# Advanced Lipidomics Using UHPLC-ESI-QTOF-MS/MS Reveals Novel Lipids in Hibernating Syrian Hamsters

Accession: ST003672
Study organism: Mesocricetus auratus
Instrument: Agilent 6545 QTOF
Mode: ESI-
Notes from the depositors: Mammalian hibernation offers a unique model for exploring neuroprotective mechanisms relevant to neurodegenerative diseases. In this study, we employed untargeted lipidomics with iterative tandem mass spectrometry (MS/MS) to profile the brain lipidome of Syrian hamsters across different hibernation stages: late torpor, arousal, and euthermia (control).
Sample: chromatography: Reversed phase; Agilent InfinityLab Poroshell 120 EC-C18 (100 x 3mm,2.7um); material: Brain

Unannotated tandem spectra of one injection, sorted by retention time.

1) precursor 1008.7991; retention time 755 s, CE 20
strong (>30%): 1008.7986
medium (5-30%): 90.0179 136.9255 195.8116 291.1911 325.3039 345.9623 392.3544 411.9712 568.2378 737.5350 741.5404 927.1887 949.6926

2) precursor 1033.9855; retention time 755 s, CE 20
strong (>30%): 112.9852
medium (5-30%): 68.9970
weak (<5%): 1033.9839

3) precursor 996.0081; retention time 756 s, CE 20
strong (>30%): 357.9328 379.9296 469.9459 581.9565 603.9595 693.9667 805.9805
medium (5-30%): 143.9895 240.0840 245.9136 481.9644 727.9930 789.9821 884.4272

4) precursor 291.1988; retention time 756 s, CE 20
strong (>30%): 291.1997
medium (5-30%): 59.0133 61.9866 79.9569 121.0288
weak (<5%): 156.1309 184.1565 236.1908

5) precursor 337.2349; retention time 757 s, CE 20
strong (>30%): 255.2324
medium (5-30%): 59.0128 72.9939 96.9584 318.3184

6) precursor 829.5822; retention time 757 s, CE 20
strong (>30%): 112.9857
medium (5-30%): 68.9966 175.0384 347.0105 514.1564 524.9852 665.3138
weak (<5%): 61.9889 315.1890 430.9827 483.2894 802.7908

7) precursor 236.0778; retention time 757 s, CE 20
strong (>30%): 79.9388 114.0368 132.0490
medium (5-30%): 48.9753 63.9605 75.9229 98.8702 98.8978 111.1282 126.1238 152.0368 160.9695 218.1664 219.2456

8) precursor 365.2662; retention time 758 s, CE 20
strong (>30%): 283.2645
medium (5-30%): 118.9656 119.9455 141.0179 162.0293 199.9540 200.9550 213.9072 218.2741 230.1787 330.1129 365.2660
weak (<5%): 52.9748 284.1413

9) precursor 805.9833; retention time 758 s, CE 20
strong (>30%): 805.9858
medium (5-30%): 59.0133 112.9825 161.0223 274.1209 343.6513 347.0104 348.0145 394.4176
weak (<5%): 195.7738 284.2666 289.1725 396.8765 666.9166

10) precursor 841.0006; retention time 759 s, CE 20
strong (>30%): 112.9859 141.0181 430.9884 512.9929 594.9924 676.9940 677.0323 759.0057
medium (5-30%): 315.0962 470.9925 518.3025 552.9980 657.3228 759.5991

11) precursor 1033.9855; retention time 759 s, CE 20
strong (>30%): 112.9853
medium (5-30%): 68.9965

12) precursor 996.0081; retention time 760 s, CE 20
strong (>30%): 357.9305 469.9416 581.9557 805.9847
medium (5-30%): 245.9126 379.9318 444.1096 481.9643 582.3719 603.9623 693.9747 705.9919 727.9897 789.9898

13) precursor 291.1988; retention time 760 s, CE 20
strong (>30%): 79.9566 291.1988
weak (<5%): 80.0438 165.0867 247.0962

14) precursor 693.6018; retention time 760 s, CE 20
strong (>30%): 59.0137
medium (5-30%): 633.4585
weak (<5%): 446.9490

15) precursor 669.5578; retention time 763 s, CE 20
strong (>30%): 59.0132 265.2651 322.9664 324.9648 417.2993 422.9965 460.0910 612.1653
medium (5-30%): 100.9333 141.0142 232.2712 340.9907 378.9536 594.1905

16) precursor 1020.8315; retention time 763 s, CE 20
strong (>30%): 1020.8326
medium (5-30%): 61.9888 98.9539 107.8631 112.9830 159.9746 162.9196 318.9634 322.7105 337.3109 384.0855 742.6579 760.8760 817.7639

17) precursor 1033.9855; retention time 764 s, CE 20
strong (>30%): 112.9856
medium (5-30%): 68.9962

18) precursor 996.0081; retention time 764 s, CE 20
strong (>30%): 357.9295 469.9441 581.9541 603.9614 805.9874
medium (5-30%): 141.0139 160.0977 481.9650 565.9679 589.4671 593.9731 693.9742 705.9916 806.9868

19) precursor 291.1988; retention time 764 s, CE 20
strong (>30%): 291.1986
medium (5-30%): 60.0184 61.9888 79.9571
weak (<5%): 59.0131 79.0830 80.9622 149.9531 184.9533 193.9057 194.8604 259.1818 276.7163 288.0443

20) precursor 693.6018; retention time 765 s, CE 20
strong (>30%): 59.0137
medium (5-30%): 141.0179 633.4630

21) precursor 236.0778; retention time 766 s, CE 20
strong (>30%): 48.9755 79.9402 132.0479
medium (5-30%): 79.9537 89.0414 102.0369 104.0537 106.0835 179.0925 187.2424 190.1877 222.1510 223.0993
weak (<5%): 114.0374

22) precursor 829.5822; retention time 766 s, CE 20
strong (>30%): 112.9855
medium (5-30%): 68.9946 629.7242
weak (<5%): 394.0908 501.2191

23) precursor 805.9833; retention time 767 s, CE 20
strong (>30%): 805.9869
medium (5-30%): 61.9888 112.9861 169.9756 211.8094 241.2159 252.9315 312.2043 352.8999 410.1394 565.9393 642.1763 722.9326 762.9562

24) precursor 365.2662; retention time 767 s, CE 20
strong (>30%): 283.2646
medium (5-30%): 43.9981 59.0154 156.9659 199.9619 308.7079
weak (<5%): 118.9695 311.1731

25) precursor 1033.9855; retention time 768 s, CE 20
strong (>30%): 112.9854
medium (5-30%): 68.9954

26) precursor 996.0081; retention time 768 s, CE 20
strong (>30%): 357.9265 469.9429 581.9572 603.9604 693.9691 805.9834
medium (5-30%): 141.0155 151.0190 248.9244 379.9355 470.9942 593.9791 789.9897 827.9843

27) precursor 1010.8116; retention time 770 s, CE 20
strong (>30%): 1010.8146
medium (5-30%): 62.9693 294.1799 435.3435 445.8541 463.8923 596.4114 767.3197 835.9527 846.8455 855.2379 865.8007 884.9252 958.6072

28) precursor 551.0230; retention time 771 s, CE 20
strong (>30%): 141.0168 223.0190
medium (5-30%): 113.8926 183.0018 183.0389 265.0064 305.0207 347.0115 387.0260 456.9289 485.2693 499.1035 542.0468
weak (<5%): 259.0359

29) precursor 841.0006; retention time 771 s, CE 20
strong (>30%): 61.9889 200.9703 411.4095 430.9826 470.9997 512.9905 540.2043 594.9962 676.9907 717.0181 758.9972
medium (5-30%): 226.9999 372.0909 671.0153

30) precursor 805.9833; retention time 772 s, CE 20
strong (>30%): 805.9826
medium (5-30%): 89.0250 141.0179 143.9886 208.7892 219.8583 255.2358 269.2467 511.5750 675.9850
weak (<5%): 84.9771 227.2777 395.3917 708.2728

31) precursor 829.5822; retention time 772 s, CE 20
strong (>30%): 112.9850
medium (5-30%): 115.1321 141.0145 324.3356 375.9964 455.3785 637.7108 699.3856 743.5566 746.9647
weak (<5%): 228.7826 612.3269 827.9913

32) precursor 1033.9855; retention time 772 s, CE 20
strong (>30%): 112.9852
medium (5-30%): 68.9953

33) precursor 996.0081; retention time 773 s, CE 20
strong (>30%): 469.9434 581.9561 805.9857
medium (5-30%): 141.0178 151.0187 197.9620 357.9312 379.9349 481.9628 491.9435 593.9786 603.9571 693.9702 727.9926

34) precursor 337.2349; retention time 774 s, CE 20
strong (>30%): 255.2319
medium (5-30%): 96.9591 108.1224 337.2299
weak (<5%): 334.9598

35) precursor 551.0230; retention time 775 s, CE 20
strong (>30%): 141.0159
medium (5-30%): 73.8809 183.0037 192.8760 223.0201 265.0070 265.0364 305.0208 305.0598 305.2184 327.0008 347.0057 354.9985 407.9142

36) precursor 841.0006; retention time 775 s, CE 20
strong (>30%): 266.9819 512.9882 594.9916 676.9964
medium (5-30%): 155.9362 157.0520 374.9796 430.9827 555.0126 594.9022 596.1912 661.0167 716.9576 758.9968

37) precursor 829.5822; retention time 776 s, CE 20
strong (>30%): 112.9854
medium (5-30%): 68.9958 144.1843 250.1056 274.7829
weak (<5%): 411.4214 780.1371

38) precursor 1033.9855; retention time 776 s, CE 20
strong (>30%): 112.9852
medium (5-30%): 68.9961

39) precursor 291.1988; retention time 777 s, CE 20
strong (>30%): 291.2003
medium (5-30%): 61.9884 79.9570 248.9301 278.2907
weak (<5%): 59.0144 129.9852 130.9418 141.1808 167.8711 198.2502 209.0754 209.1881 263.0391

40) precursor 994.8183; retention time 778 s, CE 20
strong (>30%): 994.8182
medium (5-30%): 377.0956
weak (<5%): 143.9916 146.9630 277.1792 309.2819 357.9312 377.1211 421.3343 422.4619 531.1086 693.9772 828.8516 951.5678

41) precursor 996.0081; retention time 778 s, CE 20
strong (>30%): 357.9306 379.9296 469.9440 581.9572 603.9586 693.9716 805.9854
medium (5-30%): 245.9167 282.2524 396.0051 481.9608 593.9787 705.9813 740.8402

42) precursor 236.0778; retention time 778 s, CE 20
strong (>30%): 48.9762 114.0382 132.0494 172.1303
medium (5-30%): 48.0686 63.9633 79.9381 106.0661 125.9560 126.1277 175.0833 193.0789

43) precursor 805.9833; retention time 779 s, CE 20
strong (>30%): 805.9839
medium (5-30%): 83.0220 116.9729 176.0410 178.8599 616.9717
weak (<5%): 121.8406 216.2407 225.9908 473.8476 483.9922 513.0301 519.0372 551.9958

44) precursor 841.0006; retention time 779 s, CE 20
strong (>30%): 430.9848 594.9923 676.9953
medium (5-30%): 129.8862 143.9881 158.9740 306.9962 347.0103 512.9701 512.9893 634.9845 717.0020 759.0084 759.9932

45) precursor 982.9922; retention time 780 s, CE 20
strong (>30%): 61.9884 808.9948
medium (5-30%): 118.9694 140.9937 143.9908 421.1488 654.9548 682.1374 794.3723 805.9752 806.9886 807.9851 922.6677 982.9915

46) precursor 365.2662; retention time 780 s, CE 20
strong (>30%): 283.2646
medium (5-30%): 59.0130 118.9698 183.0109 200.9511 283.3052 365.2665
weak (<5%): 96.0674 261.1946 262.8310

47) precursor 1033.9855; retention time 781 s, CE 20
strong (>30%): 112.9855
medium (5-30%): 68.9952

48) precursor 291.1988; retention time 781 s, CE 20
strong (>30%): 79.9572 291.1995
medium (5-30%): 80.9639 113.0964 157.8849 184.9544 209.0758 231.7738
weak (<5%): 61.9888 115.0116 124.0290 191.0321 265.9213

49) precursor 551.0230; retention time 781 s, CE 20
strong (>30%): 141.0168
medium (5-30%): 59.0149 141.0526 142.0187 191.1329 217.1977 223.0181 265.0039 265.0431 304.9992 347.0106 359.0258 451.0112
weak (<5%): 183.0105

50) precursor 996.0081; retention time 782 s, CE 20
strong (>30%): 357.9283 469.9420 581.9568 603.9554 805.9822
medium (5-30%): 379.9351 423.9276 503.9698 582.9549 593.9784 693.9706 727.9774 789.9862 953.2621

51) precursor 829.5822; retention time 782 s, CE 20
strong (>30%): 68.9955 112.9855
medium (5-30%): 115.9977 118.1107 180.8968 324.2794 472.1927 566.9966 587.0546 769.0992 781.7863
weak (<5%): 564.9216 642.9519 703.0101

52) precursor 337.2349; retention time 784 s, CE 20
strong (>30%): 255.2324
medium (5-30%): 59.0154 255.3080 257.9020
weak (<5%): 96.9585

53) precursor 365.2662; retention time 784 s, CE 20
strong (>30%): 283.2644
medium (5-30%): 59.0142 78.0544 118.9695 200.9498 284.2674 311.1675 360.0250 365.2661
weak (<5%): 176.2070

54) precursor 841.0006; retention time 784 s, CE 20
strong (>30%): 61.9885 594.9915 676.9951 758.9982
medium (5-30%): 68.0106 228.2012 309.2018 485.2770 512.9919 513.3602 595.9946 677.0328 760.0308 781.7388

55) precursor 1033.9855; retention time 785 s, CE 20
strong (>30%): 112.9852
weak (<5%): 113.9890 1033.9854

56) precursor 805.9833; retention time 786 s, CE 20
strong (>30%): 805.9855
medium (5-30%): 200.9951 234.0061 247.2359 306.7996 569.9730 642.7489 727.6019
weak (<5%): 338.0772 340.3251 369.4286 544.9399 670.8801 785.9911

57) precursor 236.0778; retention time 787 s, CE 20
strong (>30%): 48.9754 79.9405 92.9480 132.0495
medium (5-30%): 63.9632 104.0538 126.0340 182.8134 192.1143 232.9548 234.2828

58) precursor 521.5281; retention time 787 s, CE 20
strong (>30%): 112.9860 521.5298
medium (5-30%): 68.9948
weak (<5%): 59.0136 168.0829 233.2690 275.1633 351.3610 358.0824 385.1808 387.2719 390.6781 413.3739 415.0738

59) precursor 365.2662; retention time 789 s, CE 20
strong (>30%): 283.2632
medium (5-30%): 59.0137 141.0137 365.2618
weak (<5%): 118.9693 283.2407 283.8425 361.6552

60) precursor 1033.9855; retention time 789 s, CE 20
strong (>30%): 112.9852
medium (5-30%): 68.9950

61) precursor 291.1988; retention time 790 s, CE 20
strong (>30%): 291.1988
medium (5-30%): 59.0153 79.9570 80.9633
weak (<5%): 66.8862 70.0926 91.0659 98.9166 111.8860 128.0423 164.0704 177.8576 195.0607 209.0754

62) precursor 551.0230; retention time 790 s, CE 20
strong (>30%): 141.0172 304.9996
medium (5-30%): 61.0165 144.9946 183.0056 223.0192 235.0173 305.0362 305.2130 347.0092 371.0893
weak (<5%): 265.0093 265.7737 307.3500

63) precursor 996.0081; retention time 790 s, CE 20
strong (>30%): 379.9322 469.9431 581.9590 693.9695 805.9814
medium (5-30%): 143.9921 151.0177 181.9668 226.2781 257.9317 357.9305 593.9747 603.9594 908.9989

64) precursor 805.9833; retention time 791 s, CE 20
strong (>30%): 805.9836
medium (5-30%): 89.0250 143.9880 172.9750 227.1992 294.0175 431.1125 461.9863 665.4374 676.3915 687.1692 712.7017 724.1193 728.2313

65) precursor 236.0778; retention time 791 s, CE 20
strong (>30%): 79.9384 132.0472
medium (5-30%): 48.9741 63.9438 71.0480 90.0312 114.0374 163.0128 165.0107 170.9286 180.0136 192.1727 193.1030

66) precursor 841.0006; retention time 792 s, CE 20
strong (>30%): 512.9888 594.9910 677.0005 758.9965
medium (5-30%): 141.0165 209.0800 277.1787 429.0153 430.9899 499.0694 603.3482 684.5825 754.4660 760.0017

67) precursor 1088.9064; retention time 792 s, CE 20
strong (>30%): 1088.9031
medium (5-30%): 58.9170 59.0136 63.9911 141.0137 143.9921 698.4393 806.6442 824.6612 836.2715 863.8790 1012.6097 1045.0217 1083.9875

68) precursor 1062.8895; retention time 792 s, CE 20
strong (>30%): 1062.8899
medium (5-30%): 61.9886 101.0240 137.0231 141.0171 142.0212 179.0553 479.5455 644.5915 744.7615 780.6323 798.6467 806.6423 1054.5693

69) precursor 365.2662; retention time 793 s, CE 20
strong (>30%): 283.2645
medium (5-30%): 59.0132 118.9695 169.0291 191.8639 200.9496 289.1658 321.2764
weak (<5%): 182.8038 260.2849 283.7081

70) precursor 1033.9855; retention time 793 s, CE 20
strong (>30%): 112.9853
medium (5-30%): 68.9956
weak (<5%): 1033.9794

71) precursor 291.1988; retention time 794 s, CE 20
strong (>30%): 291.1986
medium (5-30%): 61.9888 79.9569 82.9866
weak (<5%): 41.0144 46.9189 59.0134 164.8994 209.0792 211.1811 228.8469 233.1943 247.1675 271.0230

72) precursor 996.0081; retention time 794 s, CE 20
strong (>30%): 357.9289 469.9446 581.9578 603.9556 693.9750 805.9774
medium (5-30%): 61.9888 143.9893 379.9291 481.9670 565.9626 593.9774 681.5350 827.9914

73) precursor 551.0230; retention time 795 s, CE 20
strong (>30%): 141.0154
medium (5-30%): 116.9715 173.9714 183.0018 223.0189 265.0073 305.0206 347.0103 387.0198
weak (<5%): 263.0110 348.0210 386.9368

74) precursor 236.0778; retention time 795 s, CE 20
strong (>30%): 79.9381 132.0494 188.1143
medium (5-30%): 47.9672 48.9737 63.9607 108.9448 114.0370 128.1456 168.8496 192.8676 236.0785

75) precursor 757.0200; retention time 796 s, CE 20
strong (>30%): 61.9883 347.0093 511.0167 593.0219
medium (5-30%): 127.0387 141.0174 265.0067 306.9977 347.0428 384.9980 387.0599 429.0089 471.0004 569.9707

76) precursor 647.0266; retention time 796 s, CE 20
strong (>30%): 59.0129 183.0051 265.0070 319.0139 347.0107 400.9937
medium (5-30%): 97.0716 113.0229 141.0144 223.0179 237.0086 320.0125 320.1064 406.3412

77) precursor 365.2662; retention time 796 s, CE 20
strong (>30%): 118.9678 283.2635
medium (5-30%): 149.9147 156.9653 197.1864 200.9557 251.1496 282.9535
weak (<5%): 96.9614 253.2356 284.2686 291.2033 333.2387

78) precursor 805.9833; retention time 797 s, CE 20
strong (>30%): 805.9820
medium (5-30%): 395.3834 654.8752
weak (<5%): 165.7930 189.9050 422.8906 622.6110 626.9175 641.9031 649.8589 738.4308 761.9678 779.0988 787.5129

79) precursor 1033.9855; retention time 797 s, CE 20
strong (>30%): 112.9855
medium (5-30%): 68.9951

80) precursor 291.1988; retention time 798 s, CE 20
strong (>30%): 291.1989
medium (5-30%): 61.9889 79.9572 247.8396
weak (<5%): 77.9654 93.0732 109.9879 143.9420 154.8928 157.0650 169.7946 271.0435 288.9055

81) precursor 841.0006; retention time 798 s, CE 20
strong (>30%): 512.9916 594.9933 676.9946
medium (5-30%): 116.9727 304.3333 411.7174 430.9895 487.9917 625.1797 661.0422 674.3771 753.0234 758.9932 759.0302

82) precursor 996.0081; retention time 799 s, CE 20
strong (>30%): 357.9284 469.9417 581.9554 603.9602 693.9658 805.9820
medium (5-30%): 245.9178 379.9289 473.6732 481.9624 565.9619 593.9705 789.9875 931.6812

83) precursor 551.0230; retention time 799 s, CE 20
strong (>30%): 141.0167 183.0065 223.0186 304.9977 305.0234
medium (5-30%): 141.0539 265.0056 320.2311 345.0130 347.0118 347.0495 347.1463 386.8892 480.8480

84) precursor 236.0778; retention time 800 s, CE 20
strong (>30%): 48.9759 79.9406 132.0481
medium (5-30%): 57.9739 60.9737 79.9570 132.8894 152.0238 192.1189 201.8482

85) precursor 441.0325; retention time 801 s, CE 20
strong (>30%): 141.0168
medium (5-30%): 101.0001 112.9859 113.0214 126.1003 183.0036 184.0096 277.1831 429.0949
weak (<5%): 142.0216 255.2079 277.0039 359.0166

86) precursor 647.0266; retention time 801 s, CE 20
strong (>30%): 237.0087 277.0292 319.0164 347.0116 360.9973 565.5163
medium (5-30%): 152.9767 237.9733 267.0787 302.9213 401.0211 402.0238 439.3101 538.6473

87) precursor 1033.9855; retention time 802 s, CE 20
strong (>30%): 112.9855
medium (5-30%): 68.9955

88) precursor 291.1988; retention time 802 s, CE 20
strong (>30%): 79.9569 291.2014
medium (5-30%): 75.9835 108.8433 189.0010
weak (<5%): 65.0645 177.0922 216.9464

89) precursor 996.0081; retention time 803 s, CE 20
strong (>30%): 357.9269 469.9443 581.9565 603.9598 693.9689 805.9841
medium (5-30%): 111.0041 160.1460 253.8783 481.9651 593.9785 705.9901 772.0189 827.9810

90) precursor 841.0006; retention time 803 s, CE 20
strong (>30%): 61.9891 306.9901 512.9902 594.9911 676.9996 758.9975
medium (5-30%): 68.9956 93.0769 112.9825 183.0061 203.1390 262.1701 471.0007 717.0029

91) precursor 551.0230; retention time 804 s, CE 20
strong (>30%): 141.0166 183.0019
medium (5-30%): 59.0131 61.9889 131.0731 160.0934 223.0218 265.0083 304.9987 305.0193 305.2122 306.2180 347.0102 479.8730
